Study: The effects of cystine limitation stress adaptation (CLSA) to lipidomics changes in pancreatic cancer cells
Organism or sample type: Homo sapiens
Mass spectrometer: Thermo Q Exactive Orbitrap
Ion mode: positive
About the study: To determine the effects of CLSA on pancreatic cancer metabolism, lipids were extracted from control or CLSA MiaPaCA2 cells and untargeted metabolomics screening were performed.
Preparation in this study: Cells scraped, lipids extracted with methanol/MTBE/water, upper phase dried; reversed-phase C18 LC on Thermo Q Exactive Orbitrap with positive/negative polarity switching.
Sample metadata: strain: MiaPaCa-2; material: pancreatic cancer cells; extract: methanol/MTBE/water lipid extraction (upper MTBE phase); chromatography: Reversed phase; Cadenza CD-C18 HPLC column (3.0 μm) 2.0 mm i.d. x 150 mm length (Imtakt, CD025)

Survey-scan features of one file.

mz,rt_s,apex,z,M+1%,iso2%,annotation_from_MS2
354.2850,147,2.7e7,1,17,-,C17H40NO6+
299.1755,147,8.5e6,1,24,-,
209.1901,151,1.2e7,1,13,-,
244.2272,151,1.0e7,1,19,-,C14H30NO2+
200.2374,151,9.5e6,1,14,-,C13H30N+
191.1795,151,7.6e6,1,15,-,
304.2998,155,6.7e8,1,23,3,
360.1805,156,1.7e7,1,22,-,
343.1539,156,6.4e6,1,23,-,
444.2746,159,7.1e6,1,33,-,C26H38NO5+
313.1434,164,1.5e7,1,21,-,
414.2640,164,1.4e7,1,28,-,C25H36NO4+
215.1643,164,9.1e6,1,11,-,C12H23O3+
372.2170,164,6.4e6,1,22,-,
752.5157,166,8.3e6,1,45,-,
708.4896,169,1.3e7,1,44,-,
620.4372,172,2.3e7,1,36,14,C32H62NO10+
664.4633,172,1.9e7,1,38,-,C34H66NO11+
267.1720,172,7.8e6,-,-,-,
324.2170,175,4.0e7,1,20,-,
576.4109,175,3.4e7,1,33,5,
279.1591,176,7.2e8,1,17,2,
149.0234,176,2.0e8,1,9,1,
380.2796,176,1.8e8,1,25,3,
366.2640,176,6.7e7,1,27,3,C21H36NO4+
338.2325,176,6.5e7,1,21,3,
352.2483,176,5.5e7,1,24,3,
532.3848,176,4.6e7,1,30,5,
205.0861,176,3.5e7,1,13,-,C12H13O3+
574.3378,176,1.9e7,1,31,9,
301.1410,176,1.7e7,1,21,-,C16H22NaO4+
209.0810,176,1.3e7,-,-,-,
317.1150,176,9.7e6,1,17,-,
579.2931,176,9.4e6,1,34,-,C32H44NaO8+
488.3585,183,5.6e7,1,27,6,
444.3321,184,5.3e7,1,28,3,C24H46NO6+
400.3059,184,3.2e7,1,21,3,C22H42NO5+
356.2795,187,9.8e6,1,18,-,C20H38NO4+
332.3312,201,3.0e8,1,25,3,
502.2931,210,1.0e7,1,31,5,
304.2999,233,6.7e6,1,22,-,
400.3422,263,1.1e7,1,27,3,C23H46NO4+
654.3321,269,5.1e7,1,35,9,
738.4260,269,2.0e7,1,39,9,
724.4104,269,7.5e6,1,44,15,
696.3794,269,7.5e6,1,32,10,
426.3578,272,7.3e6,1,30,-,C25H48NO4+
496.3401,284,3.1e7,1,31,5,LPC 16:0; C24H50NO7P [M+H]+
434.3395,290,6.1e6,1,27,7,
522.3557,295,1.1e7,1,28,6,LPC 18:1; C26H52NO7P [M+H]+
480.3451,327,6.9e6,1,28,6,C24H51NO6P+
482.3608,346,1.3e7,1,26,5,C24H53NO6P+
524.3715,467,6.8e6,1,36,-,LPC 18:0; C26H54NO7P [M+H]+
406.2533,472,2.3e7,1,31,8,
284.2947,614,1.9e7,1,19,-,
385.4151,614,6.9e6,1,26,-,
310.3103,630,7.5e6,1,19,-,
144.1747,653,6.1e6,-,-,-,
418.2800,653,6.0e6,-,-,-,C21H40NO7+
450.3576,666,8.4e7,1,29,5,
803.5429,666,1.9e7,1,55,14,
436.3420,666,1.7e7,1,33,-,
413.2657,666,1.1e7,1,23,-,
279.1589,666,7.1e6,1,13,-,
391.2840,668,6.7e8,1,26,4,
492.4046,668,2.5e8,1,32,6,
478.3891,668,1.1e8,1,33,5,C29H52NO4+
464.3734,668,7.0e7,1,31,4,
798.5875,668,6.5e7,1,49,16,
149.0232,668,4.9e7,1,10,-,
408.3107,668,1.1e7,1,26,-,
449.3373,668,9.4e6,1,39,-,
472.4360,682,4.2e7,1,31,7,C28H58NO4+
388.3419,682,3.0e7,1,26,3,C22H46NO4+
458.4203,682,1.7e7,1,28,-,C27H56NO4+
430.3890,682,1.6e7,1,29,4,C25H52NO4+
371.3154,682,1.5e7,1,23,-,Di(2-ethylhexyl) adipate; C22H42O4 [M+H]+
444.4047,682,1.1e7,1,30,-,C26H54NO4+
540.4259,682,6.0e6,1,33,-,C31H58NO6+
376.3420,711,7.2e7,1,22,3,C21H46NO4+
381.2972,711,4.6e7,1,25,-,
401.3413,711,2.9e7,1,30,-,
739.6056,711,1.6e7,1,45,11,
359.3153,711,1.5e7,1,22,-,MG 18:0; C21H42O4 [M+H]+
144.1747,732,6.6e6,-,-,-,C9H22N+
144.1747,754,7.3e6,-,-,-,C9H22N+
520.4363,772,1.2e7,-,-,-,C32H58NO4+
494.3606,782,9.0e6,1,25,-,
312.3259,794,3.1e7,1,22,-,
413.4465,794,1.8e7,1,31,-,C26H57N2O+
399.4309,794,1.2e7,1,28,-,
419.3156,810,9.6e6,1,33,-,
585.2405,810,7.7e6,-,-,-,
338.3416,814,7.6e7,1,24,-,
355.3682,814,1.8e7,1,23,-,
360.3235,814,1.2e7,-,-,-,
439.4623,817,1.6e7,1,32,-,
397.4153,817,8.3e6,-,-,-,
425.4466,817,6.6e6,-,-,-,
144.1747,834,7.8e6,-,-,-,C9H22N+
340.3573,842,9.3e6,1,25,-,C22H46NO+
144.1747,842,7.7e6,1,12,-,C9H22N+
429.3727,904,1.2e7,1,31,-,C29H49O2+
548.5034,904,9.9e6,1,38,8,C35H66NO3+
548.4679,907,8.5e6,1,42,-,C34H62NO4+
776.5797,909,1.5e7,1,47,15,
394.3467,929,9.6e7,1,31,4,
613.2716,934,1.2e7,-,-,-,
754.5377,947,7.8e6,1,48,14,
144.1747,952,7.7e6,-,-,-,C9H22N+
854.5690,958,2.6e7,1,56,16,PC 42:10; C50H80NO8P [M+H]+
804.5535,963,3.1e7,1,53,15,PC 38:7; C46H78NO8P [M+H]+
778.5378,963,1.3e7,1,46,-,
880.5846,963,1.0e7,1,58,20,
750.5643,973,9.6e6,1,45,-,
383.3306,979,1.2e7,1,30,-,C27H43O+
186.2217,984,4.6e7,-,-,-,
144.1747,984,7.3e6,-,-,-,C9H22N+
830.5692,988,3.1e7,1,60,17,
762.5064,991,9.8e6,1,51,16,
678.5067,994,1.2e8,1,40,9,C36H72NO8P [M+H]+
856.5847,994,2.9e7,1,49,16,PC 42:9; C50H82NO8P [M+H]+
675.5434,996,1.0e8,1,42,10,SM 32:1;O2; C37H75N2O6P [M+H]+
754.5379,996,4.1e7,1,45,15,
704.5223,999,2.7e8,1,43,11,
780.5535,999,1.2e8,1,49,12,
730.5379,1003,2.8e8,1,44,12,
701.5590,1004,1.5e8,1,42,10,
536.1655,1011,8.0e6,-,-,-,
806.5692,1017,7.9e7,1,54,16,PC 38:6; C46H80NO8P [M+H]+
832.5848,1020,2.9e7,1,50,17,
818.5691,1020,9.9e6,1,54,11,C47H81NO8P+
792.5534,1020,9.6e6,1,42,-,
756.5535,1021,3.2e8,1,48,12,
738.5069,1021,3.1e7,1,50,14,
701.5591,1026,2.2e7,-,-,-,SM 34:2;O2; C39H77N2O6P [M+H]+
688.4912,1026,1.5e7,1,44,13,
882.6003,1032,7.0e6,1,69,-,
780.5536,1035,1.5e8,1,47,-,
144.1747,1035,6.9e6,-,-,-,C9H22N+
832.5850,1037,3.2e7,1,49,16,
764.5228,1037,1.2e7,1,44,-,C43H75NO8P+
782.5691,1041,1.5e8,1,47,14,
858.6006,1041,1.1e7,1,54,19,PC 42:8; C50H84NO8P [M+H]+
902.5754,1046,8.5e7,1,54,16,PI 38:5; C47H81O13P [M+NH4]+
641.3029,1046,6.1e7,1,29,-,
714.5071,1046,1.0e7,1,55,19,C39H73NO8P+
852.5594,1049,1.9e7,1,51,16,PI 34:2; C43H79O13P [M+NH4]+
692.5225,1052,8.6e7,1,40,10,C37H75NO8P+
794.5692,1052,3.6e7,1,45,14,C45H80NO8P [M+H]+
876.5595,1052,3.0e7,1,51,-,
768.5536,1052,2.2e7,1,48,11,
820.5849,1052,8.9e6,1,51,22,C47H83NO8P+
718.5381,1053,1.4e8,1,43,10,
826.5441,1053,7.1e6,1,46,-,
689.5593,1055,1.1e8,1,44,9,
744.5538,1055,9.9e7,1,49,12,
764.5221,1055,1.4e7,1,47,14,
738.5052,1057,1.0e7,1,42,-,C41H73NO8P+
766.5745,1057,7.4e6,1,54,11,C44H81NO7P+
664.5279,1061,1.6e7,1,39,7,PC O-28:0; C36H74NO7P [M+H]+
734.4965,1061,8.2e6,1,45,-,PS 32:1; C38H72NO10P [M+H]+
858.6005,1063,1.9e7,1,54,14,C50H84NO8P [M+H]+
832.5850,1065,3.5e8,1,55,16,
740.5223,1065,9.3e6,-,-,-,
884.6161,1065,7.5e6,1,69,11,
878.5756,1067,1.5e7,1,60,23,
806.5694,1071,5.8e8,1,51,17,C46H81NO8P+
770.5694,1071,6.2e7,1,49,16,C43H81NO8P+
764.5592,1074,9.2e6,1,54,-,PC O-36:6; C44H78NO7P [M+H]+
752.5229,1074,9.1e6,1,60,-,C42H75NO8P+
730.5384,1077,3.0e7,1,47,-,
144.1747,1079,6.3e6,1,13,-,C9H22N+
702.5072,1079,6.2e6,1,44,-,C38H73NO8P+
474.2554,1082,1.1e7,-,-,-,
472.2575,1082,1.1e7,-,-,-,
792.5901,1086,2.4e7,1,51,15,
706.5384,1086,1.2e7,-,-,-,C38H77NO8P+
510.4885,1086,9.2e6,-,-,-,Cer 32:1;O2; C32H63NO3 [M+H]+
703.5750,1089,2.8e7,1,39,-,
790.5383,1091,8.5e7,1,54,15,C45H77NO8P+
904.5912,1091,1.1e7,1,53,13,PI 38:4; C47H83O13P [M+NH4]+
796.5852,1091,1.1e7,1,55,14,C45H83NO8P+
536.5039,1091,8.4e6,-,-,-,
766.5744,1094,5.5e7,1,51,13,
808.5851,1096,4.4e8,1,53,14,
834.6007,1096,9.5e7,1,52,16,
764.5225,1096,5.0e7,1,47,14,PE 38:6; C43H74NO8P [M+H]+
782.5692,1101,5.5e8,1,50,13,
758.5693,1101,4.9e8,1,48,12,PC 34:2; C42H80NO8P [M+H]+
722.5118,1104,6.9e6,1,61,-,C41H73NO7P+
706.5381,1105,4.4e8,1,42,11,PC 30:0; C38H76NO8P [M+H]+
732.5536,1107,1.1e9,1,43,11,
790.5744,1111,1.8e7,1,48,19,C46H81NO7P+
754.5741,1111,6.4e6,-,-,-,
703.5748,1114,9.2e8,1,44,11,
862.6248,1116,3.9e7,1,58,16,C46H88NO13+
784.5849,1120,4.9e8,1,49,14,
818.6056,1122,3.8e7,1,49,13,PC O-40:7; C48H84NO7P [M+H]+
729.5907,1122,1.5e7,1,49,-,SM 36:2;O2; C41H81N2O6P [M+H]+
724.5280,1122,1.1e7,1,41,-,
758.5693,1124,9.4e8,1,48,13,C42H81NO8P+
766.5379,1124,1.0e8,1,48,15,C43H77NO8P+
792.5539,1124,2.4e7,1,49,16,C45H79NO8P+
758.4980,1125,6.3e6,-,-,-,
740.5226,1127,1.0e8,1,43,12,C41H75NO8P+
836.5437,1129,2.9e7,1,48,13,PS 40:6; C46H78NO10P [M+H]+
834.6008,1129,1.2e7,1,53,-,PC 40:6; C48H84NO8P [M+H]+
796.5838,1129,7.7e6,1,54,-,C45H83NO8P+
792.5897,1131,2.3e8,1,53,15,PC O-38:6; C46H82NO7P [M+H]+
716.5226,1131,8.7e7,1,44,10,
690.5068,1134,6.9e7,1,40,10,
774.5432,1134,2.9e7,1,59,-,C45H77NO7P+
700.5721,1136,1.1e8,1,41,11,HexCer 34:1;O2; C40H77NO8 [M+H]+
720.5538,1136,4.0e7,1,49,13,C39H79NO8P+
808.5849,1136,2.6e7,1,56,-,
530.4782,1136,6.2e6,-,-,-,DG 28:0; C31H60O5 [M+NH4]+
748.5276,1138,1.6e8,1,46,12,
810.6005,1141,2.1e8,1,50,15,
766.5743,1141,1.3e8,1,47,15,PC O-36:5; C44H80NO7P [M+H]+
742.5387,1144,6.6e7,1,50,12,
880.5908,1144,3.1e7,1,48,18,PI 36:2; C45H83O13P [M+NH4]+
822.6004,1144,1.9e7,1,57,14,
784.5849,1145,3.3e8,-,-,-,
786.5913,1145,4.4e7,-,-,-,
854.5752,1145,3.0e7,1,53,14,PI 34:1; C43H81O13P [M+NH4]+
669.3343,1150,4.7e7,1,33,-,
776.5586,1150,1.4e7,1,52,12,
772.5850,1151,2.1e8,1,49,14,
904.5909,1151,9.7e7,1,54,17,
716.5589,1151,2.7e7,1,53,-,PC O-32:2; C40H78NO7P [M+H]+
690.5431,1151,2.4e7,1,50,-,PC O-30:1; C38H76NO7P [M+H]+
796.5833,1151,9.9e6,1,67,-,
705.5905,1153,5.9e7,1,43,11,SM 34:0;O2; C39H81N2O6P [M+H]+
820.6213,1153,3.8e7,1,55,14,PC O-40:6; C48H86NO7P [M+H]+
746.5694,1156,4.6e8,1,47,12,
788.5435,1156,1.0e7,1,52,7,PS 36:2; C42H78NO10P [M+H]+
720.5538,1160,1.7e8,1,43,11,
766.5601,1160,3.4e7,1,43,-,
860.6164,1160,7.3e6,1,59,-,
744.5900,1161,3.0e7,1,41,-,
768.5899,1163,5.8e8,1,49,13,PC O-36:4; C44H82NO7P [M+H]+
794.6056,1163,2.0e8,1,50,14,PC O-38:5; C46H84NO7P [M+H]+
762.5275,1163,2.6e7,1,48,15,PS 34:1; C40H76NO10P [M+H]+
838.5593,1163,1.9e7,1,52,14,
766.5342,1164,6.3e6,1,53,-,
836.6156,1166,5.5e7,1,56,15,
798.6003,1166,3.4e7,1,47,15,C45H85NO8P+
692.5589,1168,2.4e8,1,42,11,
742.5743,1168,3.1e7,1,51,-,PC O-34:3; C42H80NO7P [M+H]+
768.5548,1168,2.2e7,1,41,9,
776.5587,1168,1.6e7,1,47,-,
718.5743,1170,3.0e8,1,44,11,
810.6006,1170,1.5e8,1,51,16,
717.5905,1170,1.9e7,-,-,-,
724.5275,1173,2.6e8,1,44,12,
750.5431,1173,1.3e8,1,51,-,C43H77NO7P+
834.6005,1173,6.9e7,1,52,-,PC 40:6; C48H84NO8P [M+H]+
770.6054,1178,8.0e7,1,44,8,
784.5845,1178,3.0e7,1,48,-,
730.5384,1180,2.8e7,1,43,-,C40H77NO8P+
754.5372,1180,1.2e7,-,-,-,
880.5903,1180,8.2e6,1,63,-,PI 36:2; C45H83O13P [M+NH4]+
778.5742,1183,3.8e7,1,50,15,
186.2217,1183,2.1e7,1,18,-,
674.5119,1183,1.2e7,1,47,-,
744.5901,1186,3.7e8,1,47,12,
704.5225,1186,1.6e7,1,50,10,
824.6159,1186,8.1e6,1,60,14,C47H86NO8P [M+H]+
734.5695,1189,4.5e7,1,49,11,
782.6056,1189,1.2e7,1,39,-,C45H85NO7P+
788.5439,1189,1.2e7,1,51,-,PS 36:2; C42H78NO10P [M+H]+
862.6315,1189,1.1e7,1,55,18,
820.6211,1189,8.3e6,1,55,-,PC O-40:6; C48H86NO7P [M+H]+
726.5432,1191,1.7e8,1,46,13,
794.5676,1191,1.3e7,1,53,13,C45H81NO8P+
752.5588,1194,1.5e8,1,47,13,C43H79NO7P+
538.5196,1194,8.9e7,1,38,7,Cer 34:1;O2; C34H67NO3 [M+H]+
520.5079,1194,7.1e6,1,32,-,Cer 34:1;O2; C34H67NO3 [M+H-H2O]+
796.6202,1196,1.1e7,1,55,-,
786.6761,1196,6.8e6,-,-,-,
786.6005,1198,9.5e8,1,49,14,C44H85NO8P+
792.5535,1200,3.0e7,1,48,-,C45H79NO8P+
906.6058,1200,6.6e6,1,45,-,PI 38:3; C47H85O13P [M+NH4]+
768.5539,1200,6.5e6,-,-,-,
810.6004,1202,5.3e7,1,50,-,
760.5849,1207,2.1e9,1,48,13,
770.6055,1207,1.9e7,1,47,12,
734.5694,1214,1.1e9,1,44,12,
812.6159,1214,4.5e7,1,52,13,PC 38:3; C46H86NO8P [M+H]+
782.6057,1214,6.4e6,1,67,-,
718.5744,1216,7.3e6,1,51,-,PC O-32:1; C40H80NO7P [M+H]+
702.5435,1218,1.2e7,1,36,-,
732.5890,1220,5.6e7,1,40,-,
537.5356,1220,1.7e7,1,36,-,
932.6221,1220,1.3e7,-,-,-,PI 40:4; C49H87O13P [M+NH4]+
726.5434,1220,1.2e7,1,40,-,
740.5580,1220,7.2e6,-,-,-,C40H80NNaO7P+
706.5745,1223,8.0e7,1,41,10,PC O-31:0; C39H80NO7P [M+H]+
822.6367,1223,2.5e7,1,56,-,PC O-40:5; C48H88NO7P [M+H]+
890.6558,1223,8.1e6,1,49,-,C48H91NO13 [M+H]+
738.5433,1223,7.8e6,-,-,-,C42H77NO7P+
786.6005,1227,2.9e8,1,49,12,
744.5537,1227,2.0e8,1,44,12,
731.6062,1227,1.5e8,1,43,10,SM 36:1;O2; C41H83N2O6P [M+H]+
840.5748,1229,7.4e6,1,52,-,
768.5536,1231,1.8e8,1,48,13,
794.5692,1231,4.0e7,1,46,12,
796.6211,1233,1.1e8,1,51,14,
820.6214,1233,2.6e7,1,47,-,PC O-40:6; C48H86NO7P [M+H]+
718.5382,1238,3.3e8,1,45,11,
748.5852,1240,6.8e7,1,46,12,
728.5589,1240,8.4e6,1,53,-,
660.5564,1240,7.0e6,1,51,13,C41H70O5 [M+NH4]+
758.6045,1240,6.5e6,1,50,-,
752.5590,1242,7.9e7,1,45,-,
770.6053,1242,3.6e7,1,53,-,
776.5590,1242,2.5e7,1,50,-,C45H79NO7P+
822.6366,1242,2.3e7,1,50,19,
692.5227,1242,1.9e7,1,36,-,PE 32:0; C37H74NO8P [M+H]+
864.6475,1242,1.4e7,1,67,13,C50H90NO8P [M+H]+
740.5590,1242,1.1e7,1,45,-,
634.5407,1242,9.9e6,1,36,-,
809.6532,1242,8.2e6,1,42,-,
766.5745,1242,6.9e6,1,49,-,
800.6162,1245,1.6e8,1,53,14,
838.6318,1245,3.7e7,1,53,15,
794.6058,1245,2.7e7,1,56,-,C46H84NO7P [M+H]+
728.6034,1245,1.4e7,1,47,-,HexCer 36:1;O2; C42H81NO8 [M+H]+
697.3656,1249,8.8e7,1,33,-,
812.6161,1249,7.8e7,1,48,13,
758.2218,1249,2.5e7,1,77,59,
774.6004,1251,2.5e8,1,49,13,
744.5543,1251,7.8e7,1,46,11,
882.6066,1251,3.5e7,1,51,15,
610.5406,1251,3.3e7,1,43,9,
780.5898,1251,2.3e7,1,48,15,
744.5903,1254,1.8e8,1,45,-,
584.5251,1254,5.2e7,1,43,8,
826.6319,1257,6.0e6,1,49,-,
856.5908,1257,5.9e6,1,59,-,PI 34:0; C43H83O13P [M+NH4]+
772.6214,1260,1.2e8,1,48,-,
558.5095,1260,2.0e7,1,36,-,
794.5913,1260,1.9e7,1,47,-,
754.5744,1262,1.5e8,1,46,13,
718.5746,1262,1.1e8,1,48,-,C40H80NO7P [M+H]+
778.5744,1262,2.9e7,1,46,-,
790.5592,1263,8.8e7,1,44,13,
796.6212,1265,9.3e7,1,53,16,
822.6367,1265,2.8e7,1,50,16,PC O-40:5; C48H88NO7P [M+H]+
748.5840,1267,3.4e7,1,55,16,
636.5562,1267,9.0e6,1,53,13,
746.6057,1271,8.6e8,1,47,12,
780.5879,1271,9.5e6,1,36,-,
838.6316,1273,2.4e7,1,56,15,
610.5405,1273,1.9e7,1,45,8,
758.5693,1273,1.5e7,1,50,-,
752.5585,1274,7.7e7,1,51,-,
770.5693,1274,4.2e7,1,47,12,C43H81NO8P+
728.5587,1274,1.7e7,1,45,-,
720.5901,1279,8.3e8,1,45,11,PC O-32:0; C40H82NO7P [M+H]+
812.6158,1281,7.4e6,1,42,-,
702.5434,1284,9.7e7,1,43,-,
732.5538,1286,4.5e7,1,46,13,C40H79NO8P+
730.5745,1286,3.0e7,1,48,24,
780.5903,1291,5.9e7,1,48,14,
774.6294,1291,6.3e6,1,26,-,
676.5277,1291,6.2e6,1,49,-,C37H74NO7P [M+H]+
814.6318,1294,2.8e8,1,54,16,C46H88NO8P [M+H]+
754.5745,1294,9.5e7,1,47,12,
644.5613,1294,1.4e7,1,45,-,C41H74NO4+
762.5998,1294,8.2e6,1,48,11,PC 34:0; C42H84NO8P [M+H]+
796.5853,1297,3.8e7,1,51,15,C45H83NO8P+
704.5590,1299,1.2e8,1,42,10,C39H79NO7P+
566.5509,1304,2.3e7,1,34,-,Cer 36:1;O2; C36H71NO3 [M+H]+
734.6057,1304,1.7e7,1,44,13,
840.6473,1304,1.1e7,1,58,14,
770.5692,1304,8.7e6,1,52,-,
678.5435,1308,1.3e7,1,39,-,C37H77NO7P+
598.5408,1308,8.3e6,1,37,-,DG 33:1; C36H68O5 [M+NH4]+
788.6163,1310,8.4e8,1,48,13,PC 36:1; C44H86NO8P [M+H]+
785.6533,1310,1.8e7,1,43,11,SM 40:2;O2; C45H89N2O6P [M+H]+
824.6525,1313,3.5e7,1,56,15,
798.6366,1313,1.9e7,1,51,11,PC O-38:3; C46H88NO7P [M+H]+
810.5986,1313,5.9e6,1,42,-,
730.5747,1317,8.5e6,-,-,-,
762.6008,1319,4.4e8,1,47,12,
772.5852,1319,3.3e7,1,56,15,
811.6687,1323,5.7e7,1,54,16,SM 42:3;O2; C47H91N2O6P [M+H]+
754.5748,1323,6.8e6,-,-,-,
832.2405,1325,3.0e7,1,75,60,
760.6207,1325,2.0e7,1,54,-,
646.5769,1332,4.1e7,1,44,13,
565.5668,1332,2.9e7,1,43,-,
666.6872,1332,1.9e7,1,41,14,
620.5614,1332,1.6e7,1,38,-,C39H74NO4+
730.6709,1332,1.1e7,1,53,-,C47H88NO4+
652.6714,1332,7.3e6,1,46,-,
848.6524,1332,6.4e6,1,58,-,PC O-42:6; C50H90NO7P [M+H]+
866.6632,1332,6.0e6,1,65,16,
